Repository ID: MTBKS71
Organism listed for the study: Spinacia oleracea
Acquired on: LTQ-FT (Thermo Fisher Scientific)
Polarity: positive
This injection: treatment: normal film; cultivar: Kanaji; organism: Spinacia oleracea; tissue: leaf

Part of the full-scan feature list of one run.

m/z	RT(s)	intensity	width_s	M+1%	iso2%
677.374	2397	8.0e3	12	-	-
1105.640	2397	7.3e3	20	-	-
1137.612	2397	7.1e3	10	118	-
637.381	2399	2.5e4	12	38	-
440.278	2399	2.4e4	14	22	-
1263.668	2399	7.4e3	12	94	-
921.370	2399	7.0e3	16	-	-
394.877	2401	9.6e3	14	-	-
350.117	2403	2.0e4	73	-	-
614.244	2403	1.2e4	12	-	-
452.278	2405	1.2e4	10	29	-
789.737	2405	8.8e3	12	-	-
625.277	2411	8.7e3	236	-	-
551.353	2413	1.4e4	67	-	-
470.358	2413	7.0e3	69	-	-
394.885	2415	9.0e3	32	-	-
425.267	2415	8.7e3	10	-	-
1105.656	2415	7.7e3	10	-	-
786.494	2415	7.3e3	52	47	-
308.001	2417	1.2e4	16	-	-
394.892	2417	8.7e3	25	-	-
381.036	2419	1.0e4	123	-	-
614.237	2420	8.6e3	9	-	-
552.815	2420	7.8e3	11	-	-
691.025	2422	1.4e4	11	-	-
1105.620	2422	8.1e3	9	-	-
239.146	2424	1.7e4	7	24	-
552.829	2424	1.2e4	11	-	-
789.746	2424	1.2e4	7	-	-
502.570	2424	9.5e3	9	-	-
1050.066	2424	9.0e3	14	-	-
460.691	2424	8.0e3	9	-	-
239.146	2428	2.6e4	9	15	-
614.264	2428	1.9e4	10	-	-
552.837	2428	1.6e4	16	-	-
394.887	2428	1.3e4	20	-	-
1086.571	2428	1.2e4	12	65	-
502.581	2428	1.1e4	18	-	-
460.701	2428	1.0e4	16	-	-
1105.641	2428	9.7e3	21	-	-
